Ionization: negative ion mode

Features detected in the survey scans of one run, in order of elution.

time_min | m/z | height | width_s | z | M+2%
5.53 | 368.182 | 4.6e6 | 2 | - | -
5.53 | 416.186 | 4.3e6 | 2 | 1 | -
5.53 | 242.082 | 3.3e6 | 2 | - | -
5.53 | 255.160 | 2.1e6 | 7 | - | -
5.53 | 649.356 | 1.7e6 | 2 | - | -
5.53 | 389.255 | 1.4e6 | 4 | - | -
5.53 | 391.270 | 1.3e6 | 3 | - | -
5.53 | 283.076 | 1.1e6 | 2 | - | -
5.53 | 280.167 | 1.1e6 | 2 | - | -
5.53 | 322.177 | 1.0e6 | 2 | - | -
5.53 | 755.361 | 9.9e5 | 2 | - | -
5.53 | 564.340 | 9.1e5 | 2 | - | -
5.53 | 442.201 | 8.7e5 | 2 | - | -
5.54 | 343.213 | 4.7e6 | 14 | - | -
5.54 | 598.325 | 4.2e6 | 2 | - | -
5.54 | 388.271 | 3.6e6 | 6 | 1 | -
5.54 | 461.276 | 3.5e6 | 3 | 1 | -
5.54 | 363.239 | 3.0e6 | 3 | - | -
5.54 | 387.239 | 2.7e6 | 7 | - | -
5.54 | 271.155 | 2.4e6 | 5 | - | -
5.54 | 344.244 | 2.2e6 | 5 | - | -
5.54 | 329.172 | 2.2e6 | 7 | - | -
5.54 | 213.113 | 1.8e6 | 8 | - | -
5.54 | 347.161 | 1.8e6 | 4 | - | -
5.54 | 467.232 | 1.6e6 | 4 | - | -
5.54 | 491.252 | 1.6e6 | 3 | - | -
5.54 | 521.333 | 1.4e6 | 3 | - | -
5.54 | 391.178 | 1.2e6 | 7 | - | -
5.54 | 258.135 | 1.1e6 | 7 | - | -
5.54 | 409.201 | 1.0e6 | 4 | - | -
5.54 | 321.137 | 1.0e6 | 10 | - | -
5.54 | 225.113 | 9.8e5 | 8 | - | -
5.54 | 393.178 | 9.0e5 | 2 | - | -
5.54 | 345.025 | 8.6e5 | 12 | - | -
5.54 | 468.235 | 8.5e5 | 5 | - | -
5.55 | 293.107 | 6.2e6 | 3 | - | -
5.55 | 357.167 | 5.0e6 | 3 | - | -
5.55 | 245.139 | 2.5e6 | 3 | - | -
5.55 | 382.235 | 1.6e6 | 2 | - | -
5.55 | 624.314 | 1.5e6 | 4 | - | -
5.55 | 224.093 | 1.3e6 | 4 | - | -
5.55 | 355.187 | 1.3e6 | 4 | - | -
5.55 | 456.259 | 1.0e6 | 2 | - | -
5.55 | 258.150 | 9.3e5 | 5 | - | -
5.55 | 273.135 | 9.0e5 | 5 | - | -
5.55 | 283.155 | 8.4e5 | 5 | - | -
5.55 | 272.150 | 8.4e5 | 4 | - | -
5.56 | 508.267 | 6.3e6 | 4 | 1 | -
5.56 | 371.182 | 4.6e6 | 3 | 1 | -
5.56 | 215.129 | 4.5e6 | 2 | - | -
5.56 | 221.082 | 2.8e6 | 3 | - | -
5.56 | 409.188 | 2.5e6 | 6 | 1 | -
5.56 | 358.259 | 2.1e6 | 6 | - | -
5.56 | 305.151 | 1.5e6 | 10 | - | -
5.56 | 191.071 | 1.4e6 | 3 | - | -
5.56 | 472.291 | 1.2e6 | 6 | - | -
5.56 | 356.208 | 1.1e6 | 5 | - | -
5.56 | 293.151 | 1.0e6 | 3 | - | -
5.56 | 267.160 | 9.3e5 | 3 | - | -
5.56 | 385.223 | 9.1e5 | 8 | - | -
5.56 | 265.146 | 8.8e5 | 3 | - | -
5.56 | 307.122 | 8.7e5 | 3 | - | -
5.56 | 403.270 | 4.9e6 | 3 | 1 | -
5.56 | 242.176 | 4.3e6 | 2 | - | -
5.56 | 502.256 | 3.6e6 | 3 | - | -
5.56 | 274.166 | 3.3e6 | 2 | - | -
5.56 | 256.098 | 3.0e6 | 3 | - | -
5.56 | 200.129 | 2.5e6 | 21 | - | -
5.56 | 94.029 | 1.9e6 | 8 | - | -
5.56 | 343.187 | 1.9e6 | 7 | - | -
5.56 | 646.324 | 1.7e6 | 2 | - | -
5.56 | 296.150 | 1.5e6 | 4 | - | -
5.56 | 392.151 | 1.4e6 | 3 | - | -
5.56 | 470.251 | 1.2e6 | 6 | - | -
5.56 | 503.250 | 1.2e6 | 4 | - | -
5.56 | 372.238 | 1.2e6 | 5 | - | -
5.56 | 426.286 | 1.1e6 | 8 | - | -
5.56 | 361.223 | 9.9e5 | 12 | - | -
5.56 | 285.171 | 9.9e5 | 4 | - | -
5.57 | 227.129 | 5.2e6 | 3 | - | -
5.57 | 303.218 | 4.4e6 | 4 | 1 | -
5.57 | 449.276 | 3.0e6 | 4 | - | -
5.57 | 108.045 | 2.6e6 | 3 | - | -
5.57 | 183.139 | 1.9e6 | 3 | - | -
5.57 | 193.090 | 1.7e6 | 2 | - | -
5.57 | 309.182 | 1.6e6 | 3 | - | -
5.57 | 218.118 | 1.5e6 | 3 | - | -
5.57 | 384.251 | 1.3e6 | 5 | - | -
5.57 | 333.146 | 1.1e6 | 5 | - | -
5.57 | 314.197 | 1.1e6 | 10 | - | -
5.57 | 343.166 | 1.0e6 | 2 | - | -
5.57 | 230.103 | 8.7e5 | 13 | - | -
5.58 | 358.166 | 6.7e6 | 2 | 1 | -
5.58 | 238.108 | 4.8e6 | 4 | - | -
5.58 | 187.007 | 4.5e6 | 17 | - | -
5.58 | 299.161 | 4.0e6 | 6 | - | -
5.58 | 659.474 | 3.6e6 | 2 | - | -
5.58 | 633.294 | 2.3e6 | 2 | - | -
5.58 | 183.056 | 2.0e6 | 17 | - | -
5.58 | 203.129 | 1.7e6 | 4 | - | -
